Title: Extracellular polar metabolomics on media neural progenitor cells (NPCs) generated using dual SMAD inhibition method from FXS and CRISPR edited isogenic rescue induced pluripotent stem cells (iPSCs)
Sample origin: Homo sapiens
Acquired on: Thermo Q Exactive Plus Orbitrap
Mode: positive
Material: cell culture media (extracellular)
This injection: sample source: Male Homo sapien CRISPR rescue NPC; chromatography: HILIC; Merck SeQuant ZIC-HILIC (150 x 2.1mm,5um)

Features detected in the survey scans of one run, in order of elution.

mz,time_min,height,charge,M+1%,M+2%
196.126,3.43,8.2e4,-,-,-
319.160,3.43,8.1e4,-,-,-
143.039,3.43,4.9e4,-,-,-
130.086,3.46,4.5e5,-,-,-
196.133,3.46,1.6e5,-,-,-
200.092,3.46,9.3e4,-,-,-
112.076,3.46,9.0e4,-,-,-
220.040,3.46,8.5e4,-,-,-
182.165,3.46,8.2e4,-,-,-
383.217,3.46,7.4e4,-,-,-
578.337,3.46,6.8e4,-,-,-
225.123,3.46,6.6e4,-,-,-
197.103,3.46,6.2e4,-,-,-
149.071,3.48,3.4e5,-,-,-
150.077,3.48,3.0e5,-,-,-
121.076,3.48,8.6e4,-,-,-
196.108,3.48,6.6e4,-,-,-
103.039,3.48,4.7e4,-,-,-
405.199,3.51,8.3e4,-,-,-
210.079,3.53,2.9e5,-,-,-
180.102,3.53,8.3e4,-,-,-
148.116,3.53,8.3e4,-,-,-
118.083,3.53,8.2e4,-,-,-
498.239,3.53,5.6e4,-,-,-
372.318,3.55,1.5e5,-,-,-
87.056,3.55,1.2e5,-,-,-
122.077,3.55,7.0e4,-,-,-
178.098,3.58,1.2e5,-,-,-
207.017,3.58,9.3e4,-,-,-
208.108,3.58,6.9e4,-,-,-
137.107,3.58,6.2e4,-,-,-
115.095,3.58,6.1e4,-,-,-
130.106,3.58,5.6e4,-,-,-
193.108,3.58,5.5e4,-,-,-
106.086,3.60,2.9e5,-,-,-
133.097,3.60,1.9e5,-,-,-
93.045,3.60,9.4e4,-,-,-
204.123,3.60,8.5e4,-,-,-
210.124,3.60,6.3e4,-,-,-
303.123,3.60,5.6e4,-,-,-
175.108,3.60,5.1e4,-,-,-
126.103,3.63,5.0e5,-,-,-
252.109,3.63,1.9e5,-,-,-
335.130,3.63,1.1e5,-,-,-
177.139,3.63,1.0e5,-,-,-
158.117,3.63,8.9e4,-,-,-
250.987,3.63,8.3e4,-,-,-
138.091,3.63,8.1e4,-,-,-
72.045,3.63,6.9e4,-,-,-
111.044,3.63,6.6e4,-,-,-
511.214,3.63,6.6e4,-,-,-
389.257,3.65,8.7e4,-,-,-
177.095,3.65,8.5e4,-,-,-
146.027,3.67,3.0e5,-,-,-
222.112,3.67,1.0e5,-,-,-
163.112,3.67,7.8e4,-,-,-
149.082,3.70,1.6e5,-,-,-
173.092,3.70,1.1e5,-,-,-
270.154,3.70,1.0e5,-,-,-
255.243,3.70,8.4e4,-,-,-
160.901,3.70,7.1e4,-,-,-
103.087,3.70,6.1e4,-,-,-
223.165,3.70,6.0e4,-,-,-
454.212,3.70,5.7e4,-,-,-
193.097,3.72,2.8e5,-,-,-
274.054,3.72,1.6e5,-,-,-
138.055,3.72,1.6e5,-,-,-
196.077,3.72,1.2e5,-,-,-
313.175,3.72,9.3e4,-,-,-
175.086,3.72,7.7e4,-,-,-
120.081,3.72,7.7e4,-,-,-
146.165,3.72,7.6e4,-,-,-
282.154,3.72,7.6e4,-,-,-
239.248,3.72,6.7e4,-,-,-
257.149,3.72,6.4e4,-,-,-
106.065,3.74,1.6e5,-,-,-
148.087,3.74,1.4e5,-,-,-
213.159,3.74,1.0e5,-,-,-
312.165,3.74,9.0e4,-,-,-
108.081,3.74,8.2e4,-,-,-
166.134,3.74,7.3e4,-,-,-
170.095,3.77,2.7e5,-,-,-
131.085,3.77,2.6e5,-,-,-
291.084,3.77,2.4e5,-,-,-
152.077,3.77,1.7e5,-,-,-
170.152,3.77,1.5e5,-,-,-
170.067,3.77,1.4e5,-,-,-
550.628,3.77,8.6e4,-,-,-
106.053,3.77,8.2e4,-,-,-
177.066,3.77,7.6e4,-,-,-
164.070,3.77,7.2e4,-,-,-
208.133,3.77,6.0e4,-,-,-
118.065,3.79,2.0e5,-,-,-
94.065,3.79,1.5e5,-,-,-
377.145,3.79,1.4e5,-,-,-
98.097,3.79,5.9e4,-,-,-
125.090,3.82,3.5e5,-,-,-
167.101,3.82,9.3e4,-,-,-
144.927,3.82,9.1e4,-,-,-
140.070,3.82,8.8e4,-,-,-
156.065,3.82,8.0e4,-,-,-
115.050,3.82,6.6e4,-,-,-
187.144,3.82,5.6e4,-,-,-
114.055,3.84,1.8e5,-,-,-
124.039,3.84,1.4e5,-,-,-
102.055,3.84,1.1e5,-,-,-
108.045,3.84,8.9e4,-,-,-
170.011,3.86,7.3e4,-,-,-
240.113,3.86,6.8e4,-,-,-
230.247,3.86,6.4e4,-,-,-
112.112,3.89,6.8e4,-,-,-
206.154,3.89,5.4e4,-,-,-
235.080,3.89,5.4e4,-,-,-
179.081,3.91,1.3e5,-,-,-
140.070,3.91,1.0e5,-,-,-
195.076,3.91,6.5e4,-,-,-
206.092,3.91,6.4e4,-,-,-
474.290,3.91,5.9e4,-,-,-
156.102,3.91,5.7e4,-,-,-
230.140,3.94,2.7e5,-,-,-
209.102,3.94,1.8e5,-,-,-
116.090,3.94,7.1e4,-,-,-
204.138,3.94,5.4e4,-,-,-
177.095,3.94,5.4e4,-,-,-
120.081,3.94,4.6e4,-,-,-
128.953,3.96,2.2e5,-,-,-
122.060,3.96,8.7e4,-,-,-
178.133,4.01,1.5e5,-,-,-
203.121,4.01,8.9e4,-,-,-
303.123,4.01,7.6e4,-,-,-
176.118,4.01,7.6e4,-,-,-
191.092,4.01,6.8e4,-,-,-
263.081,4.01,6.6e4,-,-,-
122.077,4.01,6.4e4,-,-,-
245.149,4.01,5.6e4,-,-,-
232.154,4.03,2.9e5,-,-,-
138.091,4.03,7.2e4,-,-,-
257.149,4.06,7.6e4,-,-,-
162.077,4.08,8.8e4,-,-,-
208.022,4.08,5.6e4,-,-,-
207.087,4.08,5.3e4,-,-,-
118.090,4.10,1.1e5,-,-,-
142.086,4.10,1.0e5,-,-,-
179.092,4.10,8.8e4,-,-,-
207.123,4.10,7.8e4,-,-,-
196.108,4.10,6.9e4,-,-,-
106.053,4.10,6.5e4,-,-,-
82.066,4.10,6.4e4,-,-,-
277.199,4.13,2.0e5,-,-,-
168.149,4.13,9.8e4,-,-,-
355.368,4.13,5.6e4,-,-,-
135.092,4.13,4.8e4,-,-,-
128.071,4.15,2.3e5,-,-,-
245.113,4.15,8.1e4,-,-,-
310.114,4.15,5.8e4,-,-,-
126.091,4.18,6.4e4,-,-,-
130.050,4.20,6.4e4,-,-,-
266.079,4.22,2.0e5,-,-,-
165.113,4.25,2.3e5,-,-,-
481.180,4.25,1.4e5,-,-,-
178.133,4.25,1.3e5,-,-,-
487.188,4.25,7.7e4,-,-,-
686.314,4.27,3.2e5,1,32,-
310.215,4.27,3.1e5,-,-,-
433.203,4.27,2.1e5,-,-,-
138.066,4.27,2.1e5,-,-,-
325.226,4.27,1.7e5,-,-,-
295.204,4.27,1.3e5,-,-,-
127.050,4.27,1.0e5,-,-,-
119.086,4.27,9.7e4,-,-,-
907.421,4.27,8.6e4,-,-,-
147.055,4.27,7.9e4,-,-,-
404.121,4.27,6.2e4,-,-,-
107.061,4.30,2.0e5,-,-,-
280.168,4.30,1.7e5,-,-,-
150.102,4.30,1.4e5,-,-,-
489.212,4.30,1.1e5,-,-,-
198.149,4.30,8.7e4,-,-,-
186.112,4.30,8.2e4,-,-,-
110.071,4.32,3.0e5,-,-,-
357.170,4.32,2.7e5,-,-,-
122.071,4.32,2.5e5,-,-,-
455.185,4.32,2.4e5,-,-,-
88.022,4.32,2.1e5,-,-,-
309.184,4.32,7.8e4,-,-,-
208.133,4.32,6.9e4,-,-,-
200.103,4.32,6.7e4,-,-,-
175.108,4.32,6.0e4,-,-,-
402.126,4.34,5.1e5,1,17,-
251.069,4.34,2.0e5,-,-,-
676.293,4.34,1.7e5,-,-,-
134.027,4.34,1.4e5,-,-,-
246.093,4.34,1.2e5,-,-,-
285.124,4.34,6.8e4,-,-,-
269.169,4.34,6.6e4,-,-,-
230.149,4.34,6.3e4,-,-,-
154.050,4.34,6.0e4,-,-,-
229.118,4.37,1.5e5,-,-,-
183.076,4.37,1.1e5,-,-,-
193.108,4.37,9.6e4,-,-,-
